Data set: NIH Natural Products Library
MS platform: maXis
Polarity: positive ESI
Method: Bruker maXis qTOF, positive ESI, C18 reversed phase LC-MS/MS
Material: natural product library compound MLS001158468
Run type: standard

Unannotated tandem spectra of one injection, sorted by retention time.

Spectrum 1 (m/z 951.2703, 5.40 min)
Product m/z	139.156	191.008	295.041	329.115	338.724	344.842	352.849	422.878	436.903	437.196	438.202	472.201	511.022	512.869	537.294	537.394	538.397	543.053	566.123	670.692	681.097	699.045	738.652	770.701	827.122	840.639	851.203	886.459
height	38	40	42	33	32	39	31	36	30	89	100	43	36	43	32	39	29	38	56	32	57	46	34	42	44	33	33	39

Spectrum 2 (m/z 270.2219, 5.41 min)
Product m/z	105.026	107.084	119.084	122.847	134.967	135.006	135.923	137.065	150.988	158.189	159.189	169.092	185.047	187.792	190.169	198.972	199.135	199.838	220.872	228.088	237.179	265.973
height	41	39	42	25	14	23	26	25	23	100	26	37	45	30	30	29	31	30	33	42	11	47

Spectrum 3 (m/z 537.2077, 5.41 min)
Product m/z	130.068	132.083	143.085	176.030	179.059	188.029	189.032	192.244	202.908	216.062	240.899	287.118	298.025	336.058	350.086	360.910	365.214	383.002	384.468	390.918	408.193	413.035	426.314	432.691	433.233	435.473	449.502
height	100	89	56	71	65	71	59	40	76	73	81	49	11	43	92	14	84	8	22	57	57	63	16	32	44	33	8

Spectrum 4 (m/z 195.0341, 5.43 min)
Product m/z	95.051	96.054	121.029	122.030	122.098	149.063	174.968
height	40	52	100	31	33	22	28

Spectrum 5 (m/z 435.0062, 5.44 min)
Product m/z	133.079	171.114	173.104	183.083	195.028	211.088	218.897	219.057	221.052	231.131	232.073	236.129	237.068	248.095	251.083	253.083	261.096	277.093	278.048	288.057	290.050	317.109	354.781	361.084	373.164	389.149	391.145	417.142
height	46	41	51	41	50	36	48	93	44	40	44	41	35	58	39	45	45	38	37	39	39	36	41	38	39	100	45	38

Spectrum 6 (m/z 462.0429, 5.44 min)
Product m/z	132.085	134.103	148.126	149.132	157.098	158.106	159.109	160.125	184.993	187.143	199.140	203.078	239.178	250.167	255.191	259.082	301.091	302.106	303.081	303.103	360.128	373.122	382.309	388.827	399.338	458.365	459.355	460.358
height	18	18	21	19	17	20	17	17	21	19	18	18	17	22	19	17	19	65	19	20	27	19	18	18	18	18	100	18

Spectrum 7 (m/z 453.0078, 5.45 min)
Product m/z	105.070	107.085	109.101	114.092	121.102	124.113	126.128	129.070	131.086	133.102	142.078	143.085	145.101	147.117	149.133	157.101	159.117	171.117	173.132	183.117	185.131	197.133	211.151	253.195	313.217	378.315	396.324	438.336
height	6	8	13	8	11	10	12	11	12	25	5	18	18	40	11	89	31	13	15	9	9	8	11	100	7	42	7	70

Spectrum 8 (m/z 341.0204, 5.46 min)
Product m/z	106.077	109.064	121.029	131.013	145.030	149.023	150.026	152.113	163.039	163.080	167.037	188.964	189.977	212.145	233.096	234.904	267.059	295.184	296.293
height	15	9	10	14	14	100	24	5	11	10	19	10	18	11	12	15	14	11	12

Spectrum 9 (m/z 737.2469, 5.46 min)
Product m/z	112.043	133.986	274.130	284.162	307.954	327.975	334.345	354.174	379.939	392.896	422.484	430.912	456.359	461.125	466.947	479.677	514.126	522.755	565.126	573.823	577.897	582.854	592.882	603.396	637.535	709.009	721.438	735.468
height	92	77	60	71	77	88	85	88	94	100	94	71	92	73	63	63	79	81	73	65	71	83	69	63	65	65	98	69

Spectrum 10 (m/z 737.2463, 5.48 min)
Product m/z	158.966	167.066	195.061	223.956	228.142	253.129	260.950	345.171	358.159	400.861	456.342	482.484	493.161	496.956	511.328	520.772	537.404	539.390	565.126	569.236	578.078	592.751	660.038	676.849	682.988	719.098	735.582	737.245
height	63	98	45	69	52	55	52	55	55	52	55	54	52	51	100	49	55	55	60	46	57	49	48	54	51	65	62	49

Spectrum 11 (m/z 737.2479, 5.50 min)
Product m/z	135.009	161.979	167.066	193.978	204.029	240.090	265.963	268.116	277.862	284.010	325.201	329.096	371.233	382.920	395.064	410.341	419.213	437.184	459.131	484.900	506.335	539.856	565.118	576.070	599.817	664.735	682.691	734.513
height	62	75	60	58	53	61	65	62	57	57	53	49	90	52	52	63	49	100	51	53	53	52	54	65	49	54	51	53

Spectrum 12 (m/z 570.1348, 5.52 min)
Product m/z	109.068	122.096	128.049	130.065	131.062	136.116	144.080	157.099	171.109	174.123	188.111	198.136	213.097	214.100	214.124	218.132	247.126	251.135	277.132	278.138	280.106	290.189	327.211	330.148	349.191	436.507	494.292	494.346
height	22	24	25	100	29	22	24	21	27	24	22	31	22	22	21	32	26	21	20	20	29	22	21	23	35	21	21	22

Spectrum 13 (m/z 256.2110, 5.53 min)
Product m/z	101.952	122.970	156.078	158.096
height	100	78	82	92

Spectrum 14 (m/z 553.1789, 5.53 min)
Product m/z	115.966	121.064	122.076	160.072	199.093	212.931	236.220	239.105	269.153	279.224	283.112	310.140	326.883	330.144	389.275	392.876	415.238	422.177	422.206	423.192	437.190	458.193	483.573	495.187	544.662	547.965	550.661	551.254
height	16	29	18	24	25	32	17	28	23	41	25	18	18	28	19	25	23	18	25	21	42	30	42	19	31	23	43	100

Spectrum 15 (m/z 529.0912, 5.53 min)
Product m/z	107.079	130.066	137.107	147.120	150.090	158.981	163.110	165.091	165.109	171.111	175.107	180.080	187.117	188.070	194.081	220.115	241.183	244.101	249.133	279.098	294.153	300.877	313.127	319.868	345.115	393.207	402.089	459.169
height	13	100	13	13	13	17	13	15	18	15	16	18	16	13	15	14	14	13	13	13	14	14	15	13	15	13	13	18

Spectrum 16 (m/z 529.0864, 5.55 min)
Product m/z	108.951	119.082	123.039	130.020	130.066	131.064	133.096	137.058	152.086	159.091	159.109	172.944	174.103	179.075	185.076	201.075	201.097	208.115	216.088	217.116	220.121	261.165	271.129	276.147	277.137	295.173	362.936	388.851
height	19	21	17	18	100	32	17	21	19	19	19	19	17	17	34	24	17	24	17	17	17	19	17	17	19	17	17	20

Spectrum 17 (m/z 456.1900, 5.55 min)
Product m/z	121.119	129.069	133.063	133.107	136.118	139.121	141.071	142.873	143.080	145.102	147.110	157.099	161.134	168.105	171.117	185.134	224.149	251.056	253.193	254.194	265.820	313.194	314.221	318.237	380.816	401.395	438.340	450.874
height	39	28	36	28	30	36	37	34	31	33	34	57	28	33	30	28	33	30	92	64	31	32	38	34	33	31	100	30

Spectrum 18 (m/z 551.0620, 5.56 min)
Product m/z	128.963	135.003	145.966	150.969	157.097	252.971	270.923	314.005	314.887	317.917	318.134	321.226	337.091	343.181	352.834	356.845	370.861	411.870	413.038	415.217	422.194	424.204	451.652	456.346	501.662	521.249	524.285	549.364
height	79	56	81	83	56	42	69	44	10	25	67	77	85	85	88	56	87	38	48	48	65	54	73	46	54	100	62	44

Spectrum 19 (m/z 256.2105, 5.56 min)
Product m/z	95.087	146.132	172.973	192.877	198.913	241.982
height	71	95	62	49	100	73

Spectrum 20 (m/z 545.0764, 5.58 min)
Product m/z	95.011	112.084	117.058	130.030	130.067	132.080	139.069	145.078	148.832	165.097	185.072	186.099	209.129	215.118	220.089	231.118	232.042	235.136	238.118	250.111	273.122	290.114	326.182	332.166	344.894	442.487	543.136	543.335
height	15	14	15	14	100	18	15	15	14	14	18	15	15	14	15	16	16	16	15	17	18	16	15	19	15	17	14	22

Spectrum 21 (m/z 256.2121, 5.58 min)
Product m/z	119.959	133.075	135.078	181.933	216.934
height	67	96	63	100	57

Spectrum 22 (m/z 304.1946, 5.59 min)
Product m/z	130.071	140.181	155.063	212.239	212.984	213.239	216.135	263.909	267.097	291.030
height	37	25	44	100	15	38	24	42	40	32

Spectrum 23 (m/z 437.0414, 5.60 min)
Product m/z	129.013	129.937	182.068	183.079	184.087	219.057	233.044	248.095	250.095	251.100	254.132	259.089	261.107	276.056	288.052	302.969	305.101	306.091	317.088	319.090	361.084	362.085	363.075	389.149	390.161	391.146	392.151	417.135
height	18	19	18	25	39	43	19	40	33	18	18	19	26	22	21	21	22	18	20	20	33	20	19	100	53	37	38	18

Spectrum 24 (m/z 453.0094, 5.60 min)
Product m/z	109.107	147.119	149.140	183.019	195.017	215.051	229.123	253.194	255.058	260.034	264.087	266.093	269.199	274.047	288.050	290.067	299.091	307.067	317.169	319.161	347.130	348.161	361.239	377.255	378.311	391.056	413.152	439.131
height	43	56	38	50	33	32	43	43	41	28	48	58	41	64	36	38	28	26	36	23	26	32	34	41	33	27	50	100

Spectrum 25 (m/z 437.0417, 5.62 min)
Product m/z	130.068	131.144	155.097	158.901	169.092	185.106	209.098	219.058	248.096	253.138	264.078	276.063	280.140	281.150	288.050	305.090	317.091	334.040	334.091	337.132	338.178	361.090	363.080	389.083	389.151	391.146	392.153	417.167
height	31	29	30	30	28	30	29	100	40	31	35	34	29	35	29	43	32	36	37	31	31	62	32	37	42	55	42	31

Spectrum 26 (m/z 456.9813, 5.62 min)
Product m/z	127.114	130.062	132.083	133.101	150.139	157.102	158.114	178.006	183.108	197.132	197.859	224.161	288.743	288.993	301.077	303.118	303.867	351.116	378.342	379.124	396.320	397.115	422.165	426.084	438.331	439.132	441.123	455.199
height	61	38	39	60	48	48	44	38	43	35	51	56	44	37	38	37	47	49	44	39	36	43	53	44	46	100	61	47

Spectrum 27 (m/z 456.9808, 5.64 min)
Product m/z	120.950	149.136	157.075	221.046	230.127	244.963	258.128	267.114	299.078	301.069	311.074	342.094	357.009	357.088	378.149	381.170	383.063	385.060	397.121	398.115	399.122	417.139	421.118	421.170	439.126	440.127	441.126	447.007
height	10	9	13	11	9	11	12	10	13	19	10	11	12	15	10	12	28	13	10	15	12	15	13	12	100	18	85	10

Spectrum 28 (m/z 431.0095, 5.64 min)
Product m/z	147.811	157.102	161.015	183.117	184.091	191.064	199.779	201.047	206.107	219.054	225.132	233.075	248.096	249.029	254.133	259.052	261.099	262.086	276.055	288.055	305.094	317.095	332.046	343.069	361.080	367.973	389.148	417.146
height	13	14	13	15	18	13	13	14	13	64	13	15	95	30	18	21	20	14	17	17	50	36	21	21	64	13	100	36

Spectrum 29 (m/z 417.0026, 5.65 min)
Product m/z	106.081	119.008	119.084	133.068	139.060	155.083	183.090	193.021	195.020	196.005	213.048	230.889	238.112	253.129	255.048	259.043	266.067	278.055	305.096	311.155	318.099	323.213	332.053	353.186	361.072	375.163	388.812	389.111
height	28	32	39	100	31	36	37	29	36	28	37	30	30	34	28	43	28	33	32	30	32	38	29	45	59	34	34	31

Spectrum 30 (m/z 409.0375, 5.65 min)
Product m/z	130.866	159.069	165.071	171.005	179.032	193.040	203.021	209.049	213.088	219.059	220.050	233.035	236.163	247.058	256.143	263.082	264.136	275.080	291.119	304.125	314.220	319.083	319.142	336.139	343.181	347.143	349.129	359.237
height	53	56	46	46	52	49	59	48	57	100	47	51	57	46	51	59	53	49	74	46	51	49	90	51	48	65	48	59

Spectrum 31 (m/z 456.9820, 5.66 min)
Product m/z	117.073	280.111	299.082	357.083	361.085	371.118	376.111	383.063	384.070	385.064	392.082	396.110	397.114	399.128	401.137	413.115	415.109	417.157	421.116	421.156	439.126	440.129	441.125	442.123
height	4	5	12	9	5	6	5	28	8	11	4	5	12	15	5	8	4	11	5	6	100	37	34	6

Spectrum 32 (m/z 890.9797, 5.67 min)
Product m/z	439.128	441.125	457.138	458.142	459.135	460.137
height	14	5	100	20	28	5

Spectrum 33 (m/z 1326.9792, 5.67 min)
Product m/z	439.126	457.139	458.142	459.136	460.138
height	5	100	22	28	6

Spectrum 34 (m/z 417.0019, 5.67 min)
Product m/z	119.085	140.061	155.989	183.049	187.102	189.051	193.043	212.081	213.082	219.064	225.087	229.047	254.096	262.198	284.786	289.112	290.063	291.128	299.009	305.117	309.209	317.093	335.092	345.123	361.083	363.093	371.133	388.101
height	57	34	38	38	40	42	38	36	36	36	35	36	35	38	38	38	35	36	35	35	38	82	35	35	100	93	46	53

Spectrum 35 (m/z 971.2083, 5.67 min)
Product m/z	311.167	383.064	439.128	457.138	458.141	459.134	460.144	537.393	538.394	539.387
height	5	5	8	21	10	7	4	100	14	5

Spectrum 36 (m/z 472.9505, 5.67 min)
Product m/z	224.085	227.133	268.057	269.016	277.093	279.095	290.060	299.312	300.090	305.076	305.249	309.720	314.080	326.089	329.100	334.092	347.070	361.089	363.137	369.031	373.040	375.103	376.099	382.114	384.112	387.043	409.070	436.142
height	40	56	41	49	41	59	89	40	58	72	39	48	78	46	59	43	59	62	43	65	52	63	100	40	55	80	50	40

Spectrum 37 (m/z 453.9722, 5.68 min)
Product m/z	172.823	252.104	299.080	301.055	315.083	316.106	322.076	334.080	335.037	340.080	347.082	355.089	357.084	365.108	369.127	373.055	377.114	381.163	383.062	384.061	387.049	396.108	397.122	413.110	421.112	421.155	439.125	440.129
height	4	4	10	4	6	4	4	6	5	5	4	7	13	5	6	4	9	6	30	6	6	6	11	5	6	5	100	13

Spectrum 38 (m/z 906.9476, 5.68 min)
Product m/z	341.671	359.909	362.087	367.120	383.060	392.056	403.104	410.171	443.085	446.914	447.100	457.130	457.193	471.197	473.111	473.171	473.845	474.115	475.107	476.112	550.106	574.113	626.597	757.266	764.172	764.227	765.151	781.194
height	22	22	17	18	24	18	18	18	17	17	18	19	24	17	100	29	19	59	57	24	20	25	21	19	22	19	18	17

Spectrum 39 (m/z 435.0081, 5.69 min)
Product m/z	184.089	219.057	220.061	221.054	226.136	233.072	248.096	249.031	249.099	250.094	253.122	276.056	305.094	306.095	307.092	317.093	319.092	333.088	343.073	361.083	362.089	363.079	389.150	390.155	391.149	417.144	418.148	419.143
height	10	100	12	27	7	9	69	9	10	30	8	8	40	8	9	25	9	10	15	44	8	13	99	21	29	28	7	8

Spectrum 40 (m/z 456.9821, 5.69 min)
Product m/z	253.189	255.102	280.103	299.078	300.091	311.162	315.071	339.095	357.090	359.081	360.107	363.079	383.068	384.064	385.064	395.134	397.115	398.135	399.170	400.133	413.104	417.145	421.116	421.161	423.107	439.125	440.129	441.129
height	8	8	7	20	7	7	7	7	10	10	7	7	37	13	9	9	9	11	8	7	8	10	9	8	11	100	29	37

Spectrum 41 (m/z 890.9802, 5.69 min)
Product m/z	439.127	441.128	457.138	458.141	459.136	460.139
height	17	5	100	24	27	6

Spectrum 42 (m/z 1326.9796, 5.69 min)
Product m/z	439.127	457.138	458.141	459.136	460.140
height	6	100	32	39	10

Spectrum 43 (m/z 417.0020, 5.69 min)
Product m/z	105.071	119.091	133.063	165.962	172.131	185.080	200.945	207.017	219.061	231.019	237.020	246.064	248.089	249.111	251.078	251.116	253.121	253.151	258.045	265.185	283.026	316.124	333.088	361.084	362.091	389.154	391.145	405.013
height	57	52	83	46	45	45	52	47	51	55	53	49	46	48	57	46	45	47	45	47	55	44	66	47	100	49	49	51

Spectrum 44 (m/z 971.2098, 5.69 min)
Product m/z	225.014	361.137	383.072	389.155	421.175	439.124	440.115	442.137	457.139	458.139	459.137	489.082	537.393	537.487	538.395	539.401	737.197	797.231
height	4	4	5	6	6	5	5	5	54	16	14	4	100	5	44	10	4	5

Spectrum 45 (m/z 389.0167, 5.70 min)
Product m/z	111.066	136.923	149.029	167.084	184.095	193.068	193.123	195.033	213.929	214.133	219.058	220.062	221.055	248.113	249.027	250.095	254.121	261.104	272.882	275.027	287.105	302.197	305.093	309.185	339.746	345.134	387.193	387.279
height	58	44	26	37	40	44	35	38	49	48	81	44	49	13	65	43	30	44	48	13	35	43	100	33	11	30	44	28

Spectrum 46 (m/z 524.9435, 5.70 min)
Product m/z	165.127	185.180	195.999	201.143	228.933	251.056	255.058	277.123	297.940	301.074	339.167	342.098	383.060	384.074	385.069	389.951	391.104	398.121	413.148	439.118	441.132	457.139	458.132	459.131	459.148	460.168	463.106	511.292
height	34	33	46	32	41	33	42	39	43	56	47	39	35	36	35	35	35	39	51	69	61	34	100	39	43	41	39	34

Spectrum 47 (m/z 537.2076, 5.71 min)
Product m/z	131.037	206.121	217.117	240.106	303.167	314.044	316.779	322.998	343.137	358.129	360.219	365.036	369.146	369.196	371.157	393.749	397.101	399.202	416.086	427.005	433.420	435.083	441.158	443.157	458.137	459.141	460.134	517.281
height	59	73	65	80	59	86	61	61	100	61	73	67	67	80	92	94	67	82	63	67	96	80	76	84	82	71	76	65

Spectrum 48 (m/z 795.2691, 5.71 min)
Product m/z	131.076	158.966	219.042	226.932	241.159	277.929	282.912	293.930	299.085	312.135	313.124	331.209	354.099	358.170	358.242	374.196	385.729	389.240	413.112	437.190	447.096	448.283	459.153	498.062	537.391	538.000	606.353	792.966
height	61	75	95	72	75	54	70	65	72	88	82	100	68	75	61	56	61	88	60	56	60	56	81	56	70	61	56	60

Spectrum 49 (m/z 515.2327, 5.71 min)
Product m/z	115.046	133.020	135.024	143.015	143.038	150.007	165.985	206.027	270.213	311.114	314.037	327.344	329.086	344.133	347.074	374.885	376.733	377.077	397.117	439.119	439.150	457.133	458.137	459.128	460.143	494.413	497.321	512.305
height	45	45	41	74	33	45	28	50	29	74	41	42	35	50	40	43	42	45	35	40	55	100	30	65	44	28	29	36

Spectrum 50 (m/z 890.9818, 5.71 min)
Product m/z	189.043	218.124	275.010	280.067	343.111	343.137	357.071	358.099	369.085	398.852	399.134	427.038	429.327	439.132	441.124	457.136	457.236	458.146	459.130	460.137	491.170	528.843	539.385	555.042	555.103	586.194	730.824	794.788
height	30	33	25	42	30	24	31	33	26	27	24	30	27	40	31	100	45	33	49	36	28	27	27	27	24	32	27	26

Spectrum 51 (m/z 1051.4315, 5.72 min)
Product m/z	133.988	170.854	311.120	336.872	364.135	374.204	403.088	431.136	457.129	473.075	512.125	527.009	537.104	537.270	537.396	538.400	538.440	538.549	539.384	569.749	677.704	692.247	710.521	746.918	807.814	847.195	848.934	931.908
height	9	15	9	12	12	9	11	13	10	11	10	9	8	12	100	38	16	11	17	13	10	10	12	10	9	12	9	11
